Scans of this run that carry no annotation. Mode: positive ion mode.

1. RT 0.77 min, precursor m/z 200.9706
strong (>30%): 158.963 176.963 178.980 200.971
medium (5-30%): 115.974 117.934 124.969 128.951 131.952 137.968 153.962 156.985 159.945 166.952 170.982 175.992 181.981 182.966 196.967

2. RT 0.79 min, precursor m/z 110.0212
strong (>30%): 81.940 87.008 99.009 99.068 110.020
medium (5-30%): 98.951

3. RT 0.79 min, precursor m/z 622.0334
strong (>30%): 622.032
medium (5-30%): 228.914 338.923 351.974 393.973 539.999
weak (<5%): 212.915 227.926 245.941 249.927 269.935 269.997 288.923 289.936 290.985 309.950 315.392 328.755 329.952 330.953 331.955 336.941 391.973 393.182 394.118 394.994 415.967 440.280 448.907 455.989 457.004 470.723 478.000 493.780 510.107 603.033

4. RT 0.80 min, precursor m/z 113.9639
strong (>30%): 83.063 95.054 97.065 113.961

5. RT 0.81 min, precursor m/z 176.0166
strong (>30%): 158.002 158.969 176.014
medium (5-30%): 114.970 116.974 117.938 124.969 125.005 133.929 157.107 169.973
weak (<5%): 159.816

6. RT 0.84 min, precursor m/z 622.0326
strong (>30%): 622.031
medium (5-30%): 475.999 540.007
weak (<5%): 164.960 174.982 191.946 208.964 209.954 225.941 229.913 232.970 252.935 254.909 265.950 267.939 269.937 287.936 294.329 294.920 309.964 311.950 331.963 332.955 351.963 372.965 373.951 379.681 393.967 395.965 413.972 429.985 435.985 463.830 477.988 558.010 606.377

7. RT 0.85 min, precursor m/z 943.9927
strong (>30%): 943.992
medium (5-30%): 208.093 271.949 316.959 461.706 638.608 643.682 738.912 791.464 796.128 829.928 839.648
weak (<5%): 784.904 874.681

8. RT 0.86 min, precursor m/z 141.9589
strong (>30%): 97.967 141.957
medium (5-30%): 113.962 126.054

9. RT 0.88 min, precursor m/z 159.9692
strong (>30%): 97.967 141.959 159.966
medium (5-30%): 106.989 113.969

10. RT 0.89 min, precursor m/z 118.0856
strong (>30%): 118.086
medium (5-30%): 96.515

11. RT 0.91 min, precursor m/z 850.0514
strong (>30%): 807.999
medium (5-30%): 319.926 431.976 432.949 436.747 476.796 563.607 564.972 583.976 675.972 676.981 685.864 808.061 809.009 836.717
weak (<5%): 417.936 497.132 564.008 600.076 646.707 653.007 812.572

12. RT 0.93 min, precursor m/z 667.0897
strong (>30%): 622.031
medium (5-30%): 149.042 246.916 268.100 363.903 373.968 393.979 408.732 476.002 478.997 538.006 541.022 622.167 623.022
weak (<5%): 227.925 245.995 252.871 268.921 295.932 309.951 312.733 351.951 444.749 456.003 468.925 491.993 495.988 539.978 540.009 564.737 589.697 632.138

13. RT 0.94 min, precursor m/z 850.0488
strong (>30%): 675.970 808.006 850.052
medium (5-30%): 226.107 245.930 249.895 327.792 327.978 411.950 461.999 465.818 480.936 523.959 544.964 552.006 557.607 563.947 591.973 598.903 622.034 646.682 668.956 752.846 774.499 806.133 807.910 808.070 809.006 809.053 822.726
weak (<5%): 463.730

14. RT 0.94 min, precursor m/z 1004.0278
strong (>30%): 943.993 944.990
medium (5-30%): 80.951 307.076 350.797 536.815 585.432 609.723 722.913 727.764 729.093 734.585 743.358 801.900 872.011 921.988 943.811 944.926 946.028
weak (<5%): 464.878 923.010

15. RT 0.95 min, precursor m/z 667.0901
strong (>30%): 622.028 623.032
medium (5-30%): 269.938 327.966 331.961 413.980 455.984 477.989 558.021 621.956 622.115
weak (<5%): 332.927 348.877 353.961 414.972 435.977 513.016 540.005 591.170 621.198 622.188 623.602 623.665 628.334 633.791 665.057

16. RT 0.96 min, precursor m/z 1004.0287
strong (>30%): 943.993
medium (5-30%): 224.102 366.212 469.880 653.601 670.794 695.689 778.664 811.514 901.994 923.840 944.066 944.983 971.065
weak (<5%): 259.716 712.743 950.571 982.417

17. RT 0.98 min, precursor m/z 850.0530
strong (>30%): 808.005 850.045
medium (5-30%): 227.119 227.928 228.123 269.064 342.935 348.965 451.963 557.001 563.911 563.961 616.729 675.972 676.016 678.001 696.013 696.989 708.786 742.633 791.791 809.002
weak (<5%): 220.272 421.832 473.828 561.127 564.973 655.901 680.794

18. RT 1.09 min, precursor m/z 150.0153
strong (>30%): 107.049 132.003
medium (5-30%): 132.090

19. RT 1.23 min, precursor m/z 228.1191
strong (>30%): 228.118
medium (5-30%): 99.043 151.071 163.960 181.951 181.973 186.987 193.987 200.966 204.961
weak (<5%): 165.958

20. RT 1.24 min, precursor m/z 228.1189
strong (>30%): 186.959 228.120
medium (5-30%): 82.947 83.085 96.960 97.968 111.983 139.074 145.933 146.961 182.986 183.171 193.158 209.134 209.147
weak (<5%): 85.069

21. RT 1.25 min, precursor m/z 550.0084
strong (>30%): 245.957 300.921 353.054 413.108 486.091 509.490 526.990 527.486
medium (5-30%): 323.926 341.849 371.095 533.882

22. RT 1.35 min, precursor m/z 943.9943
strong (>30%): 944.001
medium (5-30%): 453.084 467.761 644.007 698.005 880.946
weak (<5%): 735.699

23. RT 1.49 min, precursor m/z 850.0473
strong (>30%): 808.005 850.056
medium (5-30%): 227.924 238.949 254.967 275.931 350.963 378.913 451.945 471.975 519.888 543.952 561.966 564.951 644.017 655.971 675.982 693.993 694.987 753.604 808.998
weak (<5%): 452.961 485.755 814.735

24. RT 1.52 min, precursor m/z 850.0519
strong (>30%): 808.004
medium (5-30%): 292.918 370.968 484.156 515.963 578.793 584.006 675.982 676.252 676.987 678.948 683.733 685.077 690.220 696.026 714.103 780.012 797.848 808.999 809.104 850.054

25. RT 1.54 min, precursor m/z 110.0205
strong (>30%): 98.512
medium (5-30%): 89.507 99.532 110.022

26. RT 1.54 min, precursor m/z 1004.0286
strong (>30%): 943.992 944.991
medium (5-30%): 281.202 353.997 628.988 750.952 832.573 944.634 945.996
weak (<5%): 944.133

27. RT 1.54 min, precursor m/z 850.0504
strong (>30%): 543.967 808.001 809.003 850.044
medium (5-30%): 226.107 299.919 351.954 357.954 382.844 391.953 521.960 527.995 660.312 675.977 680.217 700.745 748.918 789.001 808.089 810.000 833.870

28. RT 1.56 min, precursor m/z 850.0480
strong (>30%): 808.001 809.011
medium (5-30%): 170.078 229.127 248.924 250.906 281.034 362.931 451.948 463.958 472.956 524.938 531.112 536.858 543.973 563.960 586.046 614.733 655.961 675.983 694.003 732.811 807.574 809.465 814.314 831.860 850.058
weak (<5%): 289.953 543.881 676.994 811.281

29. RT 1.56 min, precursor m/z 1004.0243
strong (>30%): 591.862 943.999 945.015
medium (5-30%): 196.094 555.028 705.654 815.908 943.802 945.989 956.727 957.687 998.062
weak (<5%): 949.698 954.617

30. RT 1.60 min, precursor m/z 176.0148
strong (>30%): 158.003 176.012
medium (5-30%): 116.977 125.003 131.971 136.951 139.106 139.965 146.964 150.015 157.036 160.162

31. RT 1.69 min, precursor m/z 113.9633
strong (>30%): 97.046 113.963

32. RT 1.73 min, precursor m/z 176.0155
strong (>30%): 158.002 176.012
medium (5-30%): 98.962 114.974 116.985 125.000 129.969 133.919 159.206 160.011
weak (<5%): 157.104

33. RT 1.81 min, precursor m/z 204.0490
strong (>30%): 187.023 204.051
medium (5-30%): 76.084 104.061 173.132 174.111 184.970 185.971 186.115 186.951
weak (<5%): 89.935 145.920

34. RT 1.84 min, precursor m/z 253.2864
strong (>30%): 138.127 198.876 202.022 213.932 235.940
medium (5-30%): 237.077

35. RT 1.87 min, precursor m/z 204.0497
strong (>30%): 187.020 204.047
medium (5-30%): 104.061 143.946 160.962 162.995 163.941 163.985 168.103 174.915 181.033 186.107 186.955 187.969 188.023 195.993

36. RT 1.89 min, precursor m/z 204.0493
strong (>30%): 187.025 204.051
medium (5-30%): 103.078 104.062 140.977 150.101 174.113 177.986 179.991 186.111
weak (<5%): 120.055

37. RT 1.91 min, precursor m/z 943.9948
strong (>30%): 943.993
medium (5-30%): 454.788 458.814 472.747 473.097 505.785 543.966 595.905 665.848 772.780 782.291 799.216 808.000 850.503 865.854 922.025

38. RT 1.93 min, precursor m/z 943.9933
strong (>30%): 943.995
medium (5-30%): 297.156 307.221 313.926 449.034 563.978 724.813 726.755 762.044 789.702 799.155 830.498 833.589 852.062
weak (<5%): 639.868

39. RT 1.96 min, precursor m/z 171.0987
strong (>30%): 171.099
medium (5-30%): 129.929 130.006 141.039 148.006 148.976 153.978

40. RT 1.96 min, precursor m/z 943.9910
strong (>30%): 405.064 549.040 649.818 811.814

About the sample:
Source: Homo sapiens
Acquired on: maXis
Sample: dentition stage: Mixed; extract: methanol-water (4:1); material: saliva; clinical group: severe dental caries; method: C18 reverse phase, ESI positive, maXis
Study: Children Saliva
Repository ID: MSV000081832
